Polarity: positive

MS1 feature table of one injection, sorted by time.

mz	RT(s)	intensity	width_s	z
239.966	316	1.3e4	85	-
257.979	316	4.9e3	6	-
129.979	316	3.9e3	127	-
238.216	317	4.9e3	4	-
260.925	317	3.3e3	49	-
225.911	317	3.5e3	67	-
272.936	319	9.8e3	3	-
174.127	319	1.4e4	3	1
231.910	320	6.3e3	2	-
280.263	320	1.4e4	3	1
369.311	320	5.6e3	3	1
209.191	320	4.5e3	5	1
126.989	321	5.2e3	136	-
219.899	321	3.8e3	4	-
168.027	321	3.8e3	7	-
229.139	321	3.2e3	2	-
324.235	321	7.4e3	3	1
603.534	322	4.1e3	80	-
165.046	322	3.5e3	55	-
231.907	323	6.3e3	8	-
301.075	323	3.5e3	6	1
257.979	324	4.8e3	4	-
453.169	324	6.5e3	6	-
282.907	324	4.5e3	1	-
514.316	325	4.1e3	4	1
437.193	325	2.0e4	4	1
272.933	325	1.0e4	18	-
415.211	325	6.4e3	4	1
362.173	326	5.4e3	3	-
760.575	327	5.3e3	3	-
159.076	327	1.1e4	3	-
230.122	327	5.4e3	3	2
443.275	327	3.6e3	3	-
538.206	327	3.3e3	3	-
325.138	327	1.4e4	3	1
307.127	327	1.1e4	3	1
521.217	327	8.1e3	3	1
482.324	327	7.8e3	3	-
459.633	327	7.0e3	3	-
257.975	327	4.7e3	5	-
230.119	327	4.2e3	3	-
301.132	328	3.4e3	2	-
272.936	329	9.3e3	3	-
288.200	329	6.5e3	3	-
168.028	329	3.7e3	2	-
337.233	329	4.5e3	6	1
293.209	329	8.8e3	6	1
395.325	330	5.7e3	3	1
219.899	330	3.5e3	5	-
370.296	330	5.2e3	3	1
468.308	330	4.7e3	3	1
226.148	330	3.8e3	4	-
188.919	331	1.1e4	1	-
316.054	331	1.1e4	1	-
318.878	331	1.1e4	1	-
101.950	331	8.7e3	1	-
273.955	331	6.9e3	45	-
192.942	331	4.2e3	2	-
77.040	331	3.9e3	2	-
167.013	331	2.2e4	125	-
457.230	331	9.4e3	3	-
257.979	331	4.5e3	3	-
168.024	331	3.5e3	8	-
539.208	331	1.2e4	4	1
282.903	332	4.9e3	3	-
147.035	332	3.1e3	70	-
531.265	332	4.5e3	3	1
215.092	333	5.1e3	198	-
258.281	333	4.3e3	3	-
256.168	333	3.4e3	2	1
272.200	333	9.7e3	3	1
258.278	333	4.1e3	4	-
282.907	334	4.7e3	8	-
261.110	334	3.1e3	8	-
257.975	334	4.7e3	3	-
288.200	335	8.9e3	4	1
229.142	335	3.1e3	6	-
219.896	335	3.6e3	32	-
257.979	335	4.4e3	3	-
456.385	336	3.2e3	3	-
455.386	336	1.4e4	3	1
426.260	336	3.7e3	3	1
175.132	337	5.9e3	4	-
382.317	337	1.1e4	3	1
355.286	337	1.5e4	3	1
253.633	337	8.5e3	3	2
490.293	337	4.2e3	3	1
104.106	338	1.2e4	3	-
321.130	338	1.1e4	3	1
149.060	338	7.3e3	3	-
353.079	338	4.0e3	4	-
552.262	338	3.4e3	3	-
263.201	339	7.7e3	3	-
282.277	339	4.8e3	2	-
311.258	340	3.3e3	5	1
217.104	340	3.1e3	3	-
272.933	340	1.0e4	3	-
282.903	340	5.1e3	4	-
452.278	340	4.6e3	3	1
257.979	341	4.4e3	17	-
350.254	341	6.1e3	5	1
257.975	341	4.5e3	6	-
494.323	341	1.8e4	3	1
126.993	341	4.2e3	3	-
266.641	341	4.0e3	4	-
168.024	341	3.3e3	5	-
485.333	344	3.4e3	3	1
217.107	344	3.3e3	3	-
184.984	344	3.3e3	2	-
300.291	344	1.9e4	3	1
266.284	344	8.0e3	4	1
322.272	344	7.0e3	3	1
231.907	344	6.4e3	29	-
264.268	344	3.2e3	3	-
285.297	344	3.2e3	3	-
149.059	345	8.4e3	3	-
61.008	345	6.5e3	182	-
358.171	346	4.2e3	4	-
358.166	346	4.1e3	4	-
445.339	346	4.0e3	4	1
363.147	346	3.6e3	3	-
490.222	346	6.4e3	3	1
474.257	346	5.7e3	3	-
282.903	346	4.5e3	3	-
416.338	347	1.5e4	3	1
245.615	347	6.0e3	4	2
447.181	347	5.8e3	3	1
434.268	347	4.3e3	3	-
311.258	347	4.1e3	4	1
73.532	347	3.5e3	188	-
490.228	347	5.7e3	3	1
374.316	348	7.3e3	4	1
516.307	348	1.6e4	3	1
578.277	348	1.1e4	3	1
494.554	348	4.0e3	2	-
168.023	348	3.3e3	62	-
308.614	348	5.3e3	4	2
595.267	348	3.3e3	4	1
308.617	349	5.1e3	4	2
398.316	349	4.3e3	3	1
482.324	350	3.3e3	3	1
239.969	350	1.0e4	2	-
258.278	350	6.6e3	3	1
304.300	351	8.3e3	3	1
322.294	351	4.1e3	3	1
277.236	351	8.5e3	3	1
321.263	352	1.8e4	3	-
282.903	352	4.8e3	7	-
165.990	352	3.6e3	8	-
511.159	352	1.5e4	4	1
527.131	352	1.0e4	4	1
325.198	352	3.5e3	3	-
256.299	352	4.7e3	4	1
272.933	353	9.8e3	9	-
478.291	353	5.7e3	3	1
355.207	353	3.4e3	4	-
302.305	354	1.3e4	3	1
284.295	354	4.0e3	3	1
415.353	354	1.8e4	3	1
502.292	354	1.1e4	3	1
279.647	354	7.6e3	3	2
437.193	354	3.1e3	10	-
272.936	355	9.1e3	2	-
291.646	355	7.6e3	4	2
165.989	356	3.3e3	5	-
566.322	356	3.2e3	3	-
165.986	356	3.4e3	3	-
81.521	356	2.2e4	186	-
442.352	357	9.2e3	4	1
125.088	357	3.1e3	8	-
760.583	357	6.3e3	39	-
482.324	358	2.1e4	3	1
260.638	358	4.1e3	4	-
526.294	358	1.3e4	3	1
282.907	358	4.5e3	4	-
570.284	358	3.4e3	5	1
603.293	359	1.1e4	4	-
643.280	359	5.3e3	4	1
522.285	359	4.5e3	1	-
229.139	359	3.3e3	28	-
568.341	359	1.4e4	3	1
659.246	359	7.2e3	4	1
313.234	359	3.9e3	10	-
516.241	360	6.0e3	3	1
330.129	360	4.5e3	4	2
303.648	360	3.8e3	4	-
479.185	360	7.8e3	4	-
473.194	360	7.0e3	4	1
524.272	360	6.4e3	4	1
500.272	360	6.4e3	3	-
497.197	360	6.3e3	3	1
258.623	360	6.1e3	4	-
540.239	360	5.3e3	3	-
361.272	360	5.1e3	4	1
400.332	360	3.4e3	4	1
88.953	361	1.7e4	1	-
194.154	361	1.0e4	188	-
345.882	361	9.1e3	3	-
231.908	361	8.1e3	18	-
100.112	361	4.9e3	1	-
